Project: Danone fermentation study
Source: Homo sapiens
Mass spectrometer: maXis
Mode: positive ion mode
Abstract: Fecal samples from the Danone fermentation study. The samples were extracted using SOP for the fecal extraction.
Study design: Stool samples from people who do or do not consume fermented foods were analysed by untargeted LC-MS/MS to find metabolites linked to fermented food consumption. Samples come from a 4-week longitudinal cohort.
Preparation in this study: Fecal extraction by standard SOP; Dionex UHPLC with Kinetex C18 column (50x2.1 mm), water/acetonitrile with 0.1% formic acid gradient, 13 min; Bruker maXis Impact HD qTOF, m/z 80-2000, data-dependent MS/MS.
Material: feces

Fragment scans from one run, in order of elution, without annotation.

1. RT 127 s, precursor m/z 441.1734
    160.0405 [4]
    194.0896 [5]
    219.0172 [4]
    233.0803 [6]
    243.0847 [4]
    257.8525 [4]
    277.1045 [4]
    295.1198 [4]
    326.0553 [4]
    441.1719 [100]

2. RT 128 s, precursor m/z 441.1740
    174.0935 [9]
    234.0814 [8]
    243.0577 [10]
    254.1998 [8]
    271.1534 [8]
    280.1232 [12]
    299.1258 [8]
    341.1024 [9]
    439.1484 [11]
    441.1763 [100]

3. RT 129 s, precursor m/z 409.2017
    131.0476 [12]
    179.0629 [11]
    215.1141 [9]
    285.0647 [9]
    331.1319 [9]
    347.1490 [9]
    387.0768 [11]
    391.1939 [59]
    407.1226 [12]
    409.2028 [100]

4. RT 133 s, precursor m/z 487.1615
    143.1111 [8]
    209.0782 [86]
    226.0295 [7]
    269.1398 [7]
    285.0736 [7]
    301.0717 [100]
    303.0707 [9]
    307.2144 [8]
    485.1852 [7]
    485.2346 [7]

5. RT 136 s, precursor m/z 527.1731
    149.0609 [18]
    189.0927 [13]
    245.1113 [13]
    295.0927 [14]
    337.1122 [37]
    355.1912 [12]
    467.1394 [11]
    507.2332 [13]
    524.2486 [13]
    527.1765 [100]

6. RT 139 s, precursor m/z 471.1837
    155.0718 [9]
    233.0780 [7]
    234.0866 [10]
    249.0484 [6]
    271.1234 [6]
    281.1393 [9]
    286.0959 [7]
    299.1162 [6]
    469.2314 [9]
    471.1822 [100]

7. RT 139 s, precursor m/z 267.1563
    148.1155 [6]
    157.1081 [4]
    169.0905 [4]
    203.0708 [4]
    209.1103 [5]
    221.1178 [4]
    231.1002 [4]
    249.1118 [7]
    250.1100 [5]
    267.1549 [100]

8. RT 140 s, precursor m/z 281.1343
    153.1033 [5]
    165.0554 [5]
    187.0769 [4]
    215.1096 [5]
    251.1233 [5]
    262.0833 [4]
    265.1442 [10]
    279.0853 [7]
    279.1734 [5]
    281.1364 [100]

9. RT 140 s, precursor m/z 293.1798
    129.0762 [10]
    157.1102 [10]
    176.0653 [10]
    214.1252 [13]
    231.1197 [10]
    242.1048 [11]
    264.1537 [11]
    273.1613 [10]
    291.1345 [13]
    293.1771 [100]

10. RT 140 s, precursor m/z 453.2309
    145.0474 [10]
    149.0715 [12]
    152.9892 [11]
    163.0802 [12]
    179.0828 [12]
    223.0963 [16]
    235.0195 [12]
    435.2169 [43]
    436.2303 [12]
    453.2332 [100]

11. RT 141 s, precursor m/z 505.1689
    242.0505 [19]
    259.0050 [14]
    281.1335 [12]
    365.0686 [12]
    365.1356 [49]
    397.1276 [18]
    424.1128 [13]
    470.2367 [16]
    503.2584 [17]
    505.1728 [100]

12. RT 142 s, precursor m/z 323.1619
    122.0661 [12]
    124.0745 [100]
    181.0820 [12]
    231.0522 [9]
    258.1158 [9]
    272.1219 [10]
    286.1228 [11]
    287.0800 [8]
    321.1282 [11]
    321.1628 [11]

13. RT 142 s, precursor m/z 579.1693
    149.0616 [11]
    265.0971 [13]
    265.1389 [12]
    266.1493 [17]
    267.1548 [58]
    281.1344 [14]
    337.1017 [70]
    338.1030 [12]
    365.1355 [14]
    579.1656 [100]

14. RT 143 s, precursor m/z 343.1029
    105.0330 [25]
    106.0377 [5]
    163.0764 [100]
    164.0803 [9]
    181.0495 [44]
    227.1402 [5]
    324.1263 [5]
    325.0958 [9]
    341.1857 [6]
    343.0984 [9]

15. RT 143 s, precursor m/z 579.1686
    233.0795 [10]
    267.1208 [24]
    267.1566 [92]
    268.1638 [14]
    283.1544 [10]
    295.1503 [9]
    323.1651 [13]
    337.1068 [79]
    338.1089 [11]
    579.1633 [100]

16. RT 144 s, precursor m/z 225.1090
    90.0553 [7]
    128.0832 [6]
    161.9722 [7]
    185.0657 [6]
    200.0797 [7]
    204.0558 [6]
    207.0629 [6]
    207.1368 [12]
    208.0971 [6]
    225.1115 [100]

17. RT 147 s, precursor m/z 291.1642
    119.0508 [10]
    123.0884 [11]
    131.1306 [13]
    157.1067 [14]
    204.0911 [12]
    206.0752 [10]
    235.0711 [10]
    261.0843 [10]
    279.0616 [13]
    291.1618 [100]

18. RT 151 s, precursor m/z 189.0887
    91.0450 [10]
    93.0706 [7]
    113.0555 [9]
    120.0222 [9]
    125.0636 [11]
    130.0442 [9]
    134.0107 [8]
    148.0757 [8]
    172.0786 [8]
    189.0904 [100]

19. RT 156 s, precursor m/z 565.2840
    268.1691 [5]
    295.0490 [6]
    321.1299 [12]
    337.1046 [45]
    338.1076 [8]
    365.1172 [5]
    406.1512 [5]
    547.1844 [5]
    563.1475 [11]
    565.2862 [100]

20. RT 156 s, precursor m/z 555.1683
    151.0400 [17]
    181.0474 [100]
    182.0508 [10]
    199.0540 [9]
    213.1207 [10]
    245.0490 [11]
    297.1311 [9]
    337.1057 [33]
    552.2688 [9]
    553.2554 [12]

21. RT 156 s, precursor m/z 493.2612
    85.0288 [15]
    151.0406 [30]
    153.0532 [13]
    177.0933 [14]
    179.0817 [14]
    265.1029 [14]
    267.1545 [20]
    281.1362 [32]
    435.2255 [34]
    493.2619 [100]

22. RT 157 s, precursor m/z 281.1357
    137.0721 [2]
    165.0889 [4]
    179.1074 [3]
    183.0984 [3]
    236.1270 [2]
    251.1232 [16]
    265.1437 [4]
    266.1540 [2]
    279.1162 [3]
    281.1360 [100]

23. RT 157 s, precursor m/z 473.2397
    101.0589 [5]
    219.0608 [5]
    223.0777 [6]
    255.1024 [24]
    297.1118 [14]
    298.1163 [5]
    367.2011 [5]
    368.1886 [8]
    410.2036 [6]
    473.2390 [100]

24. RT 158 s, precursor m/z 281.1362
    123.0441 [13]
    230.0895 [10]
    231.2380 [14]
    236.0240 [10]
    245.1647 [11]
    251.1357 [15]
    262.9021 [11]
    264.1340 [12]
    269.0753 [11]
    281.1364 [100]

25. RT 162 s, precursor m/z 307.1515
    81.0339 [10]
    169.1024 [8]
    177.0508 [9]
    180.1070 [9]
    181.1055 [15]
    261.0599 [8]
    277.0947 [10]
    289.1492 [19]
    305.0966 [8]
    307.1490 [100]

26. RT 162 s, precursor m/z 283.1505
    80.0229 [8]
    115.0741 [8]
    123.0420 [34]
    124.0460 [15]
    158.9984 [7]
    167.0663 [9]
    207.0980 [7]
    225.1094 [17]
    251.1247 [18]
    283.1519 [100]

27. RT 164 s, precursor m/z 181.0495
    77.0404 [13]
    90.9474 [8]
    113.9624 [8]
    125.0589 [12]
    141.9577 [16]
    147.0729 [8]
    153.0560 [12]
    160.0138 [10]
    171.0660 [13]
    181.0513 [100]

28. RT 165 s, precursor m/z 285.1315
    119.0859 [9]
    133.0799 [6]
    135.0440 [9]
    154.9340 [6]
    163.1459 [8]
    212.0761 [6]
    250.1612 [8]
    265.1465 [12]
    283.1452 [11]
    285.1296 [100]

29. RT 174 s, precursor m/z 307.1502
    105.0347 [3]
    181.0735 [3]
    184.0927 [6]
    189.0565 [4]
    205.1223 [3]
    235.1078 [4]
    243.0679 [13]
    244.1150 [3]
    305.1358 [15]
    307.1507 [100]

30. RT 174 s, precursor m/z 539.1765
    180.1023 [27]
    219.1034 [26]
    223.1216 [33]
    233.0811 [56]
    323.6729 [34]
    329.0863 [29]
    337.1040 [100]
    501.2871 [26]
    523.1670 [26]
    537.1940 [26]

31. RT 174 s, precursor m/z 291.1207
    93.0669 [14]
    120.0956 [17]
    137.1007 [14]
    165.0928 [12]
    179.0799 [15]
    201.0943 [11]
    209.0689 [14]
    231.0841 [12]
    289.1084 [14]
    291.1240 [100]

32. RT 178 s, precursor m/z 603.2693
    181.0509 [5]
    227.0592 [14]
    245.0691 [27]
    246.0718 [3]
    263.0809 [37]
    281.0915 [4]
    415.1635 [100]
    416.1679 [21]
    417.1665 [3]
    433.1764 [6]

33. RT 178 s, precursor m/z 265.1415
    163.1162 [8]
    174.0636 [7]
    190.0635 [8]
    205.0851 [9]
    209.1149 [9]
    217.0872 [10]
    235.1029 [7]
    245.0704 [6]
    249.1509 [9]
    265.1382 [100]

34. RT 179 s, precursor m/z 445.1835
    163.0520 [16]
    234.0979 [12]
    265.1444 [14]
    268.1143 [14]
    269.0931 [13]
    348.6822 [20]
    443.1237 [13]
    443.2032 [12]
    443.2415 [24]
    445.1875 [100]

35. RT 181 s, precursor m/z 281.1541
    107.0508 [100]
    133.0664 [77]
    134.9997 [12]
    161.0933 [13]
    177.0032 [20]
    183.0668 [12]
    187.1103 [45]
    263.9595 [16]
    268.0995 [50]
    270.0978 [11]

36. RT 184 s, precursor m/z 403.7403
    87.0422 [32]
    89.0569 [55]
    91.0104 [45]
    133.0888 [71]
    166.0894 [100]
    188.0974 [67]
    203.0739 [38]
    210.1207 [73]
    254.1472 [47]
    395.2162 [56]

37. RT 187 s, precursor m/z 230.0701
    105.0329 [71]
    106.0355 [8]
    149.0590 [28]
    150.0622 [17]
    163.0275 [7]
    179.0008 [9]
    181.0380 [7]
    197.0113 [28]
    215.0223 [31]
    230.0702 [100]

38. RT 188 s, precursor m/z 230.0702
    105.0333 [54]
    106.0373 [8]
    149.0598 [18]
    150.0623 [19]
    163.0278 [8]
    179.0014 [14]
    181.0393 [7]
    197.0131 [19]
    215.0220 [28]
    230.0703 [100]

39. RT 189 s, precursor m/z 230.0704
    105.0335 [55]
    106.0359 [8]
    149.0607 [16]
    150.0623 [11]
    179.0015 [12]
    181.0390 [7]
    197.0119 [19]
    215.0225 [32]
    225.0639 [6]
    230.0697 [100]

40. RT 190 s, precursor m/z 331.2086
    107.0487 [5]
    111.0795 [4]
    149.0598 [77]
    150.0607 [8]
    197.0117 [7]
    225.0537 [4]
    230.0683 [12]
    301.1198 [9]
    329.1935 [14]
    331.2108 [100]

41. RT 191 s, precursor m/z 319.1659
    136.0740 [13]
    148.0755 [83]
    166.0871 [91]
    176.0664 [15]
    194.0820 [100]
    273.1585 [43]
    291.1723 [36]
    292.1798 [13]
    301.1519 [27]
    319.1624 [53]

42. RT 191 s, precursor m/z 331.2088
    105.0347 [3]
    149.0596 [83]
    150.0591 [5]
    151.0737 [3]
    229.0802 [5]
    230.0705 [3]
    284.1599 [3]
    301.1201 [4]
    329.1895 [7]
    331.2114 [100]

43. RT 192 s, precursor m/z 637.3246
    271.1428 [6]
    285.1573 [11]
    329.1490 [7]
    343.1655 [55]
    344.1728 [100]
    345.1763 [24]
    469.2552 [10]
    470.2551 [7]
    512.2412 [12]
    637.3214 [90]

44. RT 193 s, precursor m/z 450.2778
    80.0541 [23]
    89.0589 [100]
    124.0818 [18]
    133.0849 [94]
    155.0992 [28]
    168.1055 [17]
    177.1110 [57]
    199.1288 [23]
    209.0822 [19]
    233.0782 [26]

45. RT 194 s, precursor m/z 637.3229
    323.1476 [19]
    337.1001 [15]
    343.1661 [68]
    344.1722 [100]
    345.1775 [25]
    447.0976 [18]
    469.2596 [30]
    633.8370 [20]
    634.2786 [16]
    637.3182 [84]

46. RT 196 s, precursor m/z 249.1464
    155.0612 [11]
    189.0938 [12]
    195.0334 [11]
    203.0560 [13]
    207.1084 [16]
    209.0700 [19]
    210.1494 [10]
    211.0746 [11]
    213.0480 [11]
    249.1447 [100]

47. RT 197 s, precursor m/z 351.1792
    191.0619 [18]
    209.0647 [18]
    235.0930 [60]
    236.1030 [16]
    294.1369 [14]
    307.1410 [26]
    333.1378 [17]
    333.2087 [13]
    349.1583 [14]
    351.1831 [100]

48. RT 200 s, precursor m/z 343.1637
    105.0338 [37]
    137.0947 [9]
    163.0748 [100]
    175.0480 [6]
    236.0401 [6]
    237.1227 [9]
    283.0200 [9]
    284.1598 [7]
    291.1629 [6]
    343.1624 [78]

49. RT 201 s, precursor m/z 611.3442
    329.1466 [16]
    337.1068 [20]
    343.1649 [18]
    344.1694 [38]
    345.1777 [14]
    468.2516 [79]
    469.2505 [36]
    593.3343 [74]
    594.3354 [56]
    611.3389 [100]

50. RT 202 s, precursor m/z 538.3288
    89.0576 [86]
    124.0813 [24]
    133.0857 [100]
    155.0996 [36]
    177.1121 [99]
    178.1166 [29]
    199.1276 [32]
    243.1537 [57]
    325.1263 [25]
    337.1083 [52]

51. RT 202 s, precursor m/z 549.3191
    89.0593 [32]
    133.0869 [34]
    166.0914 [17]
    177.1127 [26]
    210.1176 [12]
    221.1362 [8]
    233.0780 [14]
    254.1424 [8]
    337.1035 [100]
    338.1076 [14]

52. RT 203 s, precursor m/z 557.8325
    89.0588 [64]
    133.0873 [93]
    149.0627 [41]
    210.1126 [59]
    219.1219 [44]
    276.1620 [51]
    277.0951 [39]
    349.1525 [44]
    549.3209 [100]
    549.8183 [78]

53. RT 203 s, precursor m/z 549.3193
    89.0595 [14]
    133.0875 [14]
    144.0790 [6]
    177.1104 [8]
    188.1049 [6]
    210.1145 [7]
    221.1402 [6]
    233.0811 [14]
    337.1051 [100]
    338.1082 [20]

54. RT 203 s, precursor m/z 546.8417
    89.0586 [8]
    133.0865 [15]
    166.0915 [6]
    177.1129 [5]
    188.1102 [6]
    221.1379 [7]
    233.0791 [10]
    243.1568 [4]
    337.1042 [100]
    338.1095 [13]

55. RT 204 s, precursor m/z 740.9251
    89.0606 [30]
    177.1113 [19]
    180.1029 [22]
    276.1500 [20]
    480.1805 [19]
    612.1841 [18]
    732.4108 [28]
    733.4253 [20]
    738.3056 [19]
    740.9194 [100]

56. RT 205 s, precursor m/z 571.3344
    89.0600 [35]
    133.0866 [100]
    177.1100 [63]
    188.1043 [29]
    210.1143 [25]
    232.1332 [24]
    254.1426 [22]
    337.1086 [21]
    365.1344 [37]
    569.3339 [23]

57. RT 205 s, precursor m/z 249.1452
    109.0605 [5]
    113.1053 [6]
    133.0993 [5]
    165.0400 [5]
    169.1227 [6]
    203.1107 [5]
    219.1093 [5]
    231.1361 [8]
    239.0797 [7]
    249.1458 [100]

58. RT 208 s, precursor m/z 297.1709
    124.0731 [18]
    125.0840 [53]
    126.0919 [90]
    127.0932 [15]
    164.0708 [19]
    211.1218 [21]
    269.1288 [14]
    283.1430 [17]
    285.1583 [26]
    297.1680 [100]

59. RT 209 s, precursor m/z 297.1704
    83.0850 [23]
    124.0751 [27]
    125.0831 [39]
    126.0908 [100]
    164.0714 [17]
    180.1019 [13]
    211.1220 [20]
    225.1368 [16]
    285.1621 [33]
    297.1714 [65]

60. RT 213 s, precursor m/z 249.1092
    91.0579 [14]
    105.0696 [10]
    121.1021 [11]
    136.0397 [14]
    153.1234 [16]
    161.0886 [10]
    166.0940 [13]
    177.0130 [13]
    225.0387 [13]
    249.1131 [100]

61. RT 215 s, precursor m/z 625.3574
    302.1577 [10]
    343.1676 [11]
    344.1749 [34]
    466.2392 [14]
    468.2506 [44]
    469.2537 [23]
    593.3305 [100]
    594.3311 [25]
    623.3311 [14]
    625.3624 [82]

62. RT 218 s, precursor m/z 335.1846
    149.0589 [14]
    150.0624 [11]
    182.2271 [3]
    204.1735 [3]
    237.1077 [3]
    274.1017 [4]
    328.9360 [3]
    333.1668 [9]
    333.2037 [4]
    335.1832 [100]

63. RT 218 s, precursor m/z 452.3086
    126.0910 [10]
    223.0767 [9]
    353.2168 [8]
    431.3300 [38]
    432.3350 [8]
    437.2922 [8]
    449.1956 [10]
    449.2743 [11]
    450.2593 [32]
    452.3133 [100]

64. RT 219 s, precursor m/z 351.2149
    197.0352 [2]
    220.1143 [2]
    249.1513 [3]
    251.1676 [3]
    289.1494 [3]
    307.1911 [2]
    333.2025 [5]
    349.1624 [5]
    349.2026 [19]
    351.2139 [100]

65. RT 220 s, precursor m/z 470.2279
    261.1360 [7]
    285.1299 [10]
    317.1476 [8]
    345.1443 [100]
    346.1520 [17]
    347.1441 [10]
    467.2516 [9]
    468.2079 [9]
    468.2737 [10]
    470.2285 [32]

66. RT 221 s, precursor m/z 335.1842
    147.0878 [2]
    149.0596 [12]
    150.0612 [11]
    204.0562 [6]
    215.0161 [3]
    216.1029 [3]
    254.1469 [3]
    296.0438 [2]
    333.2034 [2]
    335.1833 [100]

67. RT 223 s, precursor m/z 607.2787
    103.0374 [25]
    145.0480 [56]
    163.0612 [23]
    180.1015 [100]
    247.0824 [68]
    303.1719 [65]
    317.1472 [22]
    337.1031 [29]
    349.1776 [34]
    605.3299 [35]

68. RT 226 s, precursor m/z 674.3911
    257.1254 [6]
    258.1312 [8]
    337.1005 [6]
    365.1393 [10]
    424.2210 [12]
    425.2285 [5]
    549.3118 [19]
    550.3134 [5]
    672.3747 [12]
    674.3913 [100]

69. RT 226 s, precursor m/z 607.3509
    180.1033 [65]
    181.1043 [17]
    267.1549 [17]
    303.1684 [29]
    319.1645 [17]
    357.1833 [47]
    358.1862 [68]
    482.2630 [14]
    605.3270 [35]
    607.3506 [100]

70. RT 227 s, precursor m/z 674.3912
    257.1257 [10]
    292.1747 [7]
    337.1084 [19]
    365.1351 [11]
    374.1013 [7]
    422.2154 [7]
    424.2254 [18]
    549.3109 [22]
    550.3104 [9]
    674.3921 [100]

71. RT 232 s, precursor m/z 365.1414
    145.0993 [43]
    160.9942 [54]
    205.0867 [44]
    215.0246 [93]
    244.0921 [100]
    265.1345 [41]
    314.3166 [43]
    323.0803 [68]
    363.1613 [46]
    363.2101 [85]

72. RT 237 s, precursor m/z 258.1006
    105.0330 [13]
    160.9901 [9]
    163.0763 [19]
    164.0778 [15]
    179.0017 [22]
    197.0111 [30]
    197.0837 [19]
    206.0892 [19]
    215.0228 [38]
    258.1028 [100]

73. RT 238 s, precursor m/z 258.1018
    105.0333 [16]
    160.9915 [10]
    163.0750 [22]
    164.0772 [14]
    179.0009 [18]
    197.0121 [35]
    197.0840 [16]
    206.0882 [19]
    215.0229 [47]
    258.1020 [100]

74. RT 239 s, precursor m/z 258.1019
    105.0334 [17]
    163.0751 [16]
    164.0779 [11]
    179.0009 [16]
    197.0120 [25]
    197.0844 [29]
    206.0876 [16]
    209.0690 [7]
    215.0236 [52]
    258.1026 [100]

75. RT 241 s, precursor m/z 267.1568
    109.0685 [10]
    149.0583 [11]
    181.0527 [6]
    182.0229 [7]
    219.0245 [6]
    227.0337 [7]
    249.0798 [6]
    251.1964 [9]
    265.1460 [7]
    267.1562 [100]

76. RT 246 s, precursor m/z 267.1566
    128.0605 [2]
    136.1169 [2]
    144.0925 [4]
    163.0716 [3]
    194.1122 [3]
    229.1379 [2]
    241.1446 [2]
    249.1263 [4]
    265.0563 [4]
    267.1574 [100]

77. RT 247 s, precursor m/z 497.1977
    117.0658 [8]
    259.0942 [100]
    260.0958 [18]
    261.1105 [99]
    262.1161 [14]
    377.1555 [13]
    417.3466 [6]
    437.1782 [7]
    495.2321 [10]
    497.1992 [63]

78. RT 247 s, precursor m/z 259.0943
    250.0329 [1]
    259.0942 [100]

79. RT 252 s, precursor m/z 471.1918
    205.0806 [18]
    209.0483 [28]
    233.0768 [30]
    245.0713 [27]
    261.1058 [87]
    262.1125 [20]
    263.0797 [26]
    301.0963 [15]
    469.1924 [18]
    471.1921 [100]

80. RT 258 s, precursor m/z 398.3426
    160.0054 [4]
    226.0896 [6]
    229.1681 [5]
    233.0837 [6]
    262.1260 [5]
    378.2909 [5]
    379.2889 [5]
    380.2179 [5]
    396.2352 [9]
    398.3420 [100]

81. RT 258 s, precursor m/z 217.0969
    105.0329 [15]
    138.9468 [8]
    154.9460 [11]
    165.0503 [8]
    175.0839 [13]
    179.0044 [8]
    191.0566 [10]
    195.0475 [8]
    207.0613 [14]
    217.1000 [100]

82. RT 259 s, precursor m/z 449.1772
    99.0425 [8]
    125.1059 [7]
    141.0514 [8]
    167.0972 [8]
    213.1671 [9]
    414.3020 [13]
    415.3113 [11]
    433.2565 [9]
    447.2732 [25]
    449.1829 [100]

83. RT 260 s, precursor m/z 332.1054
    105.0334 [6]
    140.0148 [31]
    141.0165 [3]
    149.0600 [64]
    150.0614 [8]
    177.0301 [25]
    178.0284 [4]
    195.0413 [7]
    276.0403 [4]
    332.1073 [100]

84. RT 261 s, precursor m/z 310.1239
    100.0211 [51]
    116.0148 [24]
    118.0331 [34]
    166.9563 [100]
    184.9655 [14]
    197.9958 [11]
    223.0175 [22]
    254.0632 [18]
    279.0786 [11]
    310.1229 [30]

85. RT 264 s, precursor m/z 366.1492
    154.0915 [64]
    204.1128 [64]
    214.0567 [70]
    219.0728 [66]
    307.1175 [68]
    318.1142 [70]
    325.1702 [66]
    349.2680 [100]
    351.2178 [83]
    364.1793 [74]

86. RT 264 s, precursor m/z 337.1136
    105.0364 [37]
    142.0875 [39]
    166.1358 [30]
    195.1780 [25]
    219.1369 [27]
    226.1521 [82]
    335.1025 [25]
    335.1480 [25]
    335.1823 [25]
    335.2136 [100]

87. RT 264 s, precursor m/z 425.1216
    117.0910 [10]
    130.0674 [9]
    147.1149 [8]
    163.0705 [10]
    168.1003 [10]
    423.1471 [8]
    423.2139 [11]
    423.2434 [10]
    423.2968 [8]
    425.1233 [100]

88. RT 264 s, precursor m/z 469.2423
    91.0518 [20]
    172.9437 [20]
    180.0565 [19]
    233.0782 [66]
    261.1105 [100]
    349.1667 [25]
    431.2438 [18]
    466.2497 [21]
    467.2292 [43]
    469.2456 [66]

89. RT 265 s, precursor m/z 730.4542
    307.1549 [6]
    313.1899 [8]
    360.2417 [7]
    478.2701 [10]
    479.2776 [15]
    480.2832 [21]
    605.3685 [43]
    606.3753 [27]
    728.4393 [20]
    730.4539 [100]

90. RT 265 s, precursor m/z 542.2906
    145.1004 [4]
    149.0608 [5]
    162.1119 [100]
    163.1117 [13]
    177.1157 [5]
    337.1072 [6]
    339.1795 [6]
    483.2168 [8]
    508.0067 [4]
    542.2910 [24]

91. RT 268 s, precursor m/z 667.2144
    165.1019 [3]
    335.1874 [3]
    335.2210 [4]
    337.1066 [54]
    337.2020 [3]
    338.1119 [13]
    353.0978 [100]
    354.1018 [24]
    588.6733 [3]
    665.3324 [3]

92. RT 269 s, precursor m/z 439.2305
    163.1476 [5]
    241.1703 [5]
    267.1114 [5]
    293.1813 [5]
    399.1638 [5]
    406.2733 [5]
    436.2802 [8]
    437.2672 [12]
    437.2955 [11]
    439.2321 [100]

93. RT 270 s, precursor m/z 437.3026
    134.0938 [13]
    204.1731 [28]
    267.2073 [17]
    276.1936 [14]
    293.2332 [16]
    321.2397 [13]
    334.1051 [15]
    339.2212 [16]
    435.2699 [100]
    437.3057 [54]

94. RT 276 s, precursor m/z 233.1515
    105.0317 [28]
    117.0023 [20]
    123.1171 [18]
    138.0457 [16]
    157.0316 [20]
    168.0964 [18]
    198.0388 [16]
    215.0142 [19]
    228.9877 [15]
    233.1536 [100]

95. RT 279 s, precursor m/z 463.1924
    163.0713 [3]
    233.0639 [3]
    263.1234 [3]
    267.1625 [3]
    293.1892 [3]
    347.1122 [15]
    404.7364 [3]
    447.2952 [3]
    461.2846 [5]
    463.1950 [100]

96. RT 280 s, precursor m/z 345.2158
    105.0315 [34]
    146.0593 [11]
    163.0760 [100]
    164.0764 [26]
    205.0568 [10]
    284.1988 [16]
    285.2018 [25]
    286.2027 [15]
    327.2123 [10]
    345.2198 [52]

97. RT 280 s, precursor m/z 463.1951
    97.1077 [4]
    133.1059 [5]
    135.0811 [5]
    163.0338 [4]
    347.1080 [9]
    348.1414 [4]
    403.1399 [4]
    461.2171 [4]
    461.2590 [6]
    463.1929 [100]

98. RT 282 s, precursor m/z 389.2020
    154.0020 [10]
    182.0366 [13]
    210.0681 [29]
    237.0656 [10]
    238.0946 [50]
    266.1281 [100]
    275.1315 [12]
    321.1241 [11]
    349.1288 [11]
    389.2053 [12]

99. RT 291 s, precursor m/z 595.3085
    277.1767 [7]
    279.1544 [6]
    295.1614 [6]
    307.0946 [14]
    337.1044 [7]
    407.2067 [8]
    409.2131 [6]
    592.4127 [6]
    593.3367 [18]
    595.3133 [100]

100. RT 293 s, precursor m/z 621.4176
    120.0826 [3]
    307.0874 [7]
    308.1136 [2]
    337.1033 [14]
    338.1150 [4]
    368.6811 [2]
    573.1497 [3]
    603.2895 [2]
    619.3177 [2]
    621.4202 [100]
